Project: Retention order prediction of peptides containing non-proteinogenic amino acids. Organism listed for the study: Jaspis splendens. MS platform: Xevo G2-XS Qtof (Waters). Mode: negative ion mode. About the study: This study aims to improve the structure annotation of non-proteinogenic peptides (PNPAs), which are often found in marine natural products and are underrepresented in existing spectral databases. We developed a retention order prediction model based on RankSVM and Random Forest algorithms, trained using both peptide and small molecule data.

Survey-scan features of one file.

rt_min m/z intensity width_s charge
0.65 146.940 6.6e2 1 -
0.73 235.929 6.7e2 2 -
0.76 792.866 6.8e2 1 -
0.76 384.938 2.8e3 2 1
0.76 656.888 1.2e3 2 -
0.76 112.986 7.8e3 3 -
0.76 248.962 6.8e3 2 1
0.76 520.913 2.6e3 2 -
0.76 536.886 7.4e2 1 -
0.76 306.919 6.8e2 1 -
0.76 588.902 2.7e3 2 1
0.76 724.874 1.0e3 2 1
0.76 604.875 9.7e2 2 -
0.77 672.865 8.0e2 1 -
0.77 316.950 4.6e3 2 1
0.77 452.926 2.9e3 2 -
0.77 180.973 2.4e3 2 -
0.77 510.887 7.6e2 0 -
0.78 235.927 9.3e2 2 -
0.79 102.957 6.8e2 3 -
0.88 199.805 1.2e3 2 -
0.88 197.809 2.3e3 2 -
0.88 195.811 1.9e3 1 -
0.89 357.105 7.0e2 2 -
0.89 199.807 9.7e2 1 -
0.93 145.930 8.8e2 2 -
0.94 145.932 7.6e2 1 -
0.96 197.810 1.2e3 3 -
0.97 195.812 8.8e2 4 -
0.99 195.809 6.8e2 1 -
1.02 197.810 6.9e2 1 -
1.25 112.986 8.5e3 5 -
1.26 68.996 2.5e3 4 -
1.44 389.059 8.6e2 3 -
1.46 325.113 7.3e2 2 -
1.51 360.040 1.6e3 1 -
1.51 359.033 4.8e3 10 -
1.52 456.950 7.9e2 3 -
1.53 325.115 7.6e2 1 -
1.54 360.028 4.2e3 9 -
1.54 456.943 8.1e2 1 -
1.54 358.030 3.2e4 11 -
1.55 325.115 8.0e2 4 -
1.59 197.813 7.7e2 2 -
1.59 91.003 6.8e2 2 -
1.68 359.031 7.8e2 1 -
1.79 195.809 7.8e2 1 -
1.80 145.931 7.4e2 2 -
1.81 197.809 8.1e2 6 -
1.91 427.051 7.1e2 2 -
1.93 522.958 1.1e3 5 -
1.93 197.809 8.1e2 3 -
1.93 424.041 7.6e4 4 1
2.01 197.809 6.9e2 3 -
2.08 424.044 7.9e2 2 -
2.11 197.808 7.5e2 10 -
2.21 637.164 7.8e2 2 -
2.21 145.931 7.0e2 2 -
2.25 278.071 1.1e3 2 -
2.28 386.038 6.9e2 2 -
2.28 386.024 1.6e3 4 1
2.35 760.200 7.9e2 1 -
2.37 327.110 7.2e2 2 -
2.38 145.933 6.8e2 1 -
2.39 197.809 6.7e2 0 -
2.39 297.099 1.3e3 2 -
2.40 758.193 7.8e2 2 -
2.41 297.102 1.2e3 1 -
2.41 758.203 9.0e2 1 -
2.43 773.184 1.0e3 3 -
2.43 757.191 2.7e3 3 -
2.43 742.194 9.4e2 4 -
2.43 795.182 1.4e3 4 -
2.43 761.209 1.3e3 4 -
2.44 759.205 9.6e3 7 1
2.44 758.192 1.0e3 2 -
2.45 757.189 3.1e3 3 -
2.46 741.194 2.4e3 5 -
2.47 758.193 1.1e3 2 -
2.47 795.191 8.2e2 1 -
2.47 742.200 7.6e2 3 -
2.48 761.208 8.0e2 2 -
2.50 795.176 6.8e2 2 -
2.53 757.197 7.7e2 1 -
2.54 315.106 7.7e2 2 -
2.55 760.207 7.9e2 1 -
2.55 759.186 1.0e3 1 -
2.55 757.195 7.2e2 1 -
2.64 257.043 8.9e2 2 -
2.64 301.046 7.4e3 5 -
2.64 315.043 1.0e3 1 -
2.65 899.156 9.9e2 2 1
2.65 398.972 9.6e2 4 -
2.65 300.050 1.6e4 5 -
2.65 599.103 1.1e4 3 1
2.65 256.041 5.6e3 5 -
2.65 302.047 1.2e3 2 1
2.66 299.048 1.2e5 4 -
2.66 282.020 2.5e3 5 1
2.66 146.062 1.6e3 3 -
2.67 241.029 1.0e3 1 -
2.68 241.031 1.0e3 2 -
2.68 257.043 8.2e2 1 -
2.69 601.107 7.5e2 0 1
2.74 197.811 7.8e2 3 -
2.74 195.815 6.8e2 1 -
2.77 256.045 7.3e2 1 -
2.80 197.811 8.5e2 1 -
2.81 300.050 8.8e2 1 -
2.86 327.107 8.8e2 1 -
2.89 195.812 7.0e2 1 -
2.91 427.129 8.1e2 1 -
2.96 145.933 7.2e2 1 -
3.01 299.047 1.3e3 3 -
3.03 775.200 1.1e3 3 -
3.05 775.192 7.4e2 0 -
3.07 195.812 7.1e2 1 -
3.12 299.047 1.2e3 9 -
3.25 285.063 8.7e2 4 -
3.26 575.124 7.4e2 2 1
3.34 197.810 9.0e2 2 -
3.40 289.074 1.1e4 4 1
3.40 287.058 2.3e3 3 1
3.41 303.055 1.4e3 2 -
3.43 303.050 6.7e2 1 -
3.44 290.074 8.3e2 1 -
3.47 197.810 1.1e3 2 -
3.49 530.084 9.2e2 2 -
3.53 197.809 9.3e2 2 -
3.59 303.883 1.5e3 3 1
3.59 177.020 2.0e4 4 -
3.59 149.024 7.1e2 3 1
3.60 301.886 2.8e3 3 -
3.60 178.024 2.7e3 3 -
3.60 193.015 1.6e3 3 -
3.60 133.033 7.1e2 1 -
3.60 197.809 1.1e3 7 -
3.61 190.999 3.5e3 6 1
3.64 193.017 8.9e2 2 -
3.67 197.810 8.3e2 3 -
3.69 197.806 6.7e2 1 -
3.70 197.810 9.8e2 1 -
3.73 177.022 7.2e2 1 -
3.74 195.812 8.7e2 3 -
3.77 197.809 1.1e3 3 -
3.77 195.812 7.1e2 3 -
3.78 197.812 7.6e2 1 -
3.80 197.808 7.1e2 1 -
3.81 417.086 7.7e2 1 -
3.85 197.809 8.3e2 4 -
3.91 434.112 6.8e2 1 -
3.91 1295.822 9.8e2 1 -
3.92 1079.766 1.3e3 3 -
3.92 916.126 8.1e2 1 -
3.92 1296.305 1.6e3 1 -
3.92 865.201 1.0e3 1 -
3.92 864.215 5.1e3 3 1
3.92 917.124 7.0e2 2 -
3.93 899.198 1.2e3 2 1
3.93 576.019 7.9e2 2 -
3.93 1511.878 6.8e2 1 1
3.93 863.211 1.0e4 4 -
3.93 431.102 1.9e5 5 1
3.93 1079.268 1.4e3 1 1
3.93 576.026 1.2e3 3 1
3.93 1295.828 1.1e3 1 1
3.93 434.109 1.3e3 4 -
3.94 1295.323 2.4e3 2 -
3.94 865.226 1.2e3 2 1
3.94 899.184 1.3e3 3 -
3.94 531.025 7.0e2 1 -
3.94 1296.326 1.8e3 3 1
3.94 1079.259 8.1e2 1 -
3.95 1295.337 1.8e3 0 -
3.95 1079.276 8.3e2 1 -
3.97 116.928 6.7e2 2 -
3.99 197.811 7.3e2 2 -
4.01 197.806 6.8e2 3 -
4.03 197.810 7.2e2 1 -
4.04 329.036 6.7e2 1 -
4.04 461.109 1.1e3 1 -
4.05 511.890 7.7e2 1 -
4.05 329.029 1.5e3 1 1
4.05 332.051 2.1e3 4 -
4.06 365.054 2.4e3 3 1
4.06 473.921 9.1e2 1 -
4.06 475.923 7.0e2 2 -
4.06 350.062 6.5e3 4 -
4.06 700.128 1.6e3 3 -
4.06 461.106 9.5e2 1 -
4.06 363.038 7.9e2 2 -
4.06 348.049 4.6e3 3 -
4.07 347.043 1.0e4 3 -
4.07 699.125 4.1e3 2 -
4.07 345.025 1.1e3 1 -
4.07 511.898 7.2e2 3 -
4.07 331.048 1.2e4 4 -
4.07 697.107 7.7e2 3 -
4.07 781.166 7.6e2 2 -
4.07 349.059 3.4e4 4 -
